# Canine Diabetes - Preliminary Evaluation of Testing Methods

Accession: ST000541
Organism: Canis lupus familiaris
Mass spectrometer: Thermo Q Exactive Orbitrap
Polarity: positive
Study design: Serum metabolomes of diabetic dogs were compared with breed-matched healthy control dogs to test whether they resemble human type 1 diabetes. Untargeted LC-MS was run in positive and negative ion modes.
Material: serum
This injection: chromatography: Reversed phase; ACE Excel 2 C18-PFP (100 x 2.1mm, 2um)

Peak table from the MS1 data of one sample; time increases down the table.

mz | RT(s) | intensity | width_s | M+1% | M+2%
154.033 | 424 | 2.6e5 | 2 | 17 | -
223.107 | 424 | 2.2e5 | 2 | - | -
165.541 | 424 | 4.6e5 | 2 | 16 | -
82.022 | 424 | 4.0e5 | 7 | - | -
145.028 | 424 | 2.6e5 | 2 | - | -
244.154 | 424 | 2.2e5 | 4 | - | -
126.039 | 425 | 2.9e5 | 2 | - | -
113.060 | 425 | 6.2e5 | 2 | 6 | -
308.117 | 425 | 3.7e5 | 5 | 19 | 3
142.086 | 425 | 3.3e5 | 2 | 8 | -
140.552 | 426 | 3.5e5 | 2 | - | -
229.118 | 426 | 1.7e5 | 2 | 14 | -
172.096 | 427 | 6.7e5 | 2 | 10 | -
194.078 | 427 | 5.9e5 | 2 | 9 | -
217.154 | 427 | 1.8e5 | 2 | - | -
247.128 | 428 | 5.4e5 | 2 | 14 | -
230.138 | 428 | 2.3e5 | 2 | 15 | -
91.024 | 429 | 2.8e5 | 83 | - | -
158.096 | 429 | 3.6e5 | 5 | 16 | -
88.023 | 429 | 2.7e5 | 26 | - | -
261.144 | 429 | 4.5e5 | 2 | 12 | -
302.195 | 429 | 1.9e5 | 2 | 16 | -
237.123 | 430 | 2.0e5 | 2 | 13 | -
255.133 | 430 | 5.1e5 | 2 | 13 | -
158.038 | 431 | 4.7e5 | 2 | 10 | -
231.170 | 431 | 1.1e6 | 2 | 13 | -
130.050 | 431 | 4.0e5 | 3 | 6 | -
178.551 | 431 | 3.6e5 | 3 | 17 | -
258.076 | 431 | 2.4e5 | 3 | 12 | -
167.043 | 431 | 2.4e5 | 3 | 15 | -
89.507 | 432 | 9.7e5 | 51 | - | -
82.022 | 432 | 4.3e5 | 7 | - | -
92.522 | 432 | 5.9e5 | 103 | - | -
247.128 | 432 | 4.1e5 | 2 | 12 | -
203.091 | 433 | 1.9e5 | 2 | - | -
181.083 | 434 | 2.9e5 | 2 | - | -
141.091 | 434 | 2.7e5 | 3 | 10 | -
298.005 | 435 | 8.2e5 | 2 | 11 | 5
241.013 | 435 | 2.0e5 | 2 | - | -
236.058 | 435 | 2.0e5 | 2 | - | -
